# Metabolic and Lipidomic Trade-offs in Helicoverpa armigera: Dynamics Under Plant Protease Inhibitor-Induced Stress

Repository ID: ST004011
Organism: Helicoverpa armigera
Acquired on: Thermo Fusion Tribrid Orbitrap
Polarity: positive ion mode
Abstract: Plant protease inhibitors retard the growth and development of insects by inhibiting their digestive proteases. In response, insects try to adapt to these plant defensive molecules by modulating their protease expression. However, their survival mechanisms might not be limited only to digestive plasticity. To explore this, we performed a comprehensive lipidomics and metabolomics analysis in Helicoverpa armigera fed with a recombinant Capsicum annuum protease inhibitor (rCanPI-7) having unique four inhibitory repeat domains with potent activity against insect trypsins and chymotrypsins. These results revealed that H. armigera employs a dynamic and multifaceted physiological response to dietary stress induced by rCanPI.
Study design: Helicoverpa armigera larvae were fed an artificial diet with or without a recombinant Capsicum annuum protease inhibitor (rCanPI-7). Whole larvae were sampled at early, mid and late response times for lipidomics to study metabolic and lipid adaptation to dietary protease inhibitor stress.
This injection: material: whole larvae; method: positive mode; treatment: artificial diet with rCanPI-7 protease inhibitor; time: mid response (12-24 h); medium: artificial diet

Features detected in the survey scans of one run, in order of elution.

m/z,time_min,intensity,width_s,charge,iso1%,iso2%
222.697,14.06,1.5e5,14,-,-,-
925.083,14.06,1.2e5,13,-,-,-
229.452,14.06,1.1e5,14,-,-,-
988.854,14.06,1.1e5,14,-,-,-
312.165,14.06,1.0e5,24,-,-,-
591.608,14.06,8.3e4,11,-,-,-
752.677,14.09,7.6e5,14,1,37,19
916.851,14.09,6.4e5,16,-,-,-
609.619,14.09,2.4e5,13,1,39,-
881.791,14.09,1.2e5,11,-,-,-
811.668,14.09,6.6e4,20,-,-,-
577.520,14.09,6.3e4,16,-,-,-
874.788,14.12,9.5e4,9,-,-,-
223.687,14.12,9.2e4,11,-,-,-
869.690,14.12,7.7e4,13,-,-,-
223.690,14.12,7.1e4,9,-,-,-
223.938,14.12,6.8e4,13,-,-,-
837.640,14.12,6.5e4,14,-,-,-
299.258,14.12,6.4e4,20,-,-,-
847.680,14.15,7.9e5,16,1,58,-
910.751,14.15,5.2e5,13,1,63,-
947.768,14.15,2.6e5,20,1,60,-
853.772,14.15,2.5e5,14,-,-,-
967.700,14.15,2.3e5,11,1,67,-
655.571,14.15,2.0e5,7,-,-,-
907.808,14.15,1.9e5,13,-,-,-
915.685,14.15,1.8e5,9,1,67,-
784.652,14.15,1.5e5,7,-,-,-
801.686,14.15,1.5e5,14,-,-,-
1029.863,14.15,1.3e5,16,-,-,-
990.872,14.15,9.3e4,9,-,-,-
369.352,14.15,8.4e4,22,-,-,-
311.185,14.15,8.3e4,25,-,-,-
835.680,14.18,7.5e5,9,1,58,15
909.752,14.18,4.2e5,11,-,-,-
724.683,14.18,3.1e5,7,-,-,-
809.666,14.18,3.0e5,7,-,-,-
616.567,14.18,2.3e5,7,-,-,-
489.315,14.18,1.8e5,11,-,-,-
767.731,14.18,1.1e5,9,-,-,-
677.552,14.18,9.1e4,7,-,-,-
974.871,14.18,8.8e4,9,-,-,-
279.159,14.18,7.7e4,53,-,-,-
887.711,14.21,4.9e5,5,-,-,-
948.853,14.21,1.3e5,14,-,-,-
823.680,14.24,1.2e6,5,-,-,-
797.664,14.24,9.5e5,7,-,-,-
913.727,14.24,2.6e5,7,-,-,-
939.738,14.24,2.0e5,22,-,-,-
950.788,14.24,1.8e5,9,-,-,-
949.787,14.24,1.8e5,7,-,-,-
930.814,14.27,9.4e5,21,1,62,-
830.666,14.27,1.9e5,9,-,-,-
1056.297,14.27,1.6e5,7,1,76,-
971.848,14.27,1.5e5,20,-,-,-
958.844,14.27,1.4e5,18,1,81,-
211.184,14.30,3.2e5,14,-,-,-
896.675,14.33,1.0e6,14,-,-,-
917.702,14.33,8.7e5,12,-,-,-
959.791,14.33,8.0e5,14,-,-,-
202.078,14.36,1.0e6,12,-,-,-
969.715,14.36,9.1e5,14,-,-,-
224.445,14.36,8.4e5,12,-,-,-
319.284,14.36,5.2e5,12,-,-,-
880.719,14.39,1.1e6,17,-,-,-
896.853,14.39,1.0e6,9,-,-,-
936.802,14.39,5.4e5,10,-,-,-
217.689,14.39,2.8e5,14,-,-,-
305.269,14.39,2.5e5,9,-,-,-
958.787,14.41,8.4e5,12,-,-,-
888.863,14.41,8.2e5,12,-,-,-
889.850,14.41,6.1e5,12,-,-,-
1035.855,14.41,3.5e5,14,-,-,-
1034.851,14.41,3.3e5,12,-,-,-
880.798,14.44,8.4e5,12,-,-,-
896.882,14.44,6.0e5,12,-,-,-
926.812,14.44,4.8e5,7,-,-,-
224.317,14.44,3.2e5,12,-,-,-
932.828,14.47,1.1e6,14,1,55,-
910.787,14.47,1.1e6,14,1,59,-
825.696,14.56,6.9e5,10,-,-,-
203.086,14.59,4.6e5,31,-,-,-
224.949,14.61,9.5e5,14,-,-,-
218.442,14.61,9.4e5,14,-,-,-
218.445,14.61,7.6e5,14,-,-,-
865.176,14.64,1.0e6,12,-,-,-
906.832,14.64,1.0e6,9,-,-,-
934.787,14.64,1.0e6,12,1,48,-
880.469,14.64,9.8e5,9,-,-,-
960.804,14.64,9.6e5,12,1,76,-
898.691,14.64,7.1e5,15,-,-,-
891.839,14.64,6.9e5,12,-,-,-
866.165,14.64,6.0e5,12,-,-,-
972.861,14.73,9.2e5,14,1,70,-
782.724,14.76,7.6e5,9,-,-,-
463.147,14.76,3.2e5,12,-,-,-
218.949,14.84,9.2e5,15,-,-,-
225.202,14.84,8.0e5,15,-,-,-
962.819,14.84,5.3e5,24,-,-,-
212.194,14.84,2.8e5,12,-,-,-
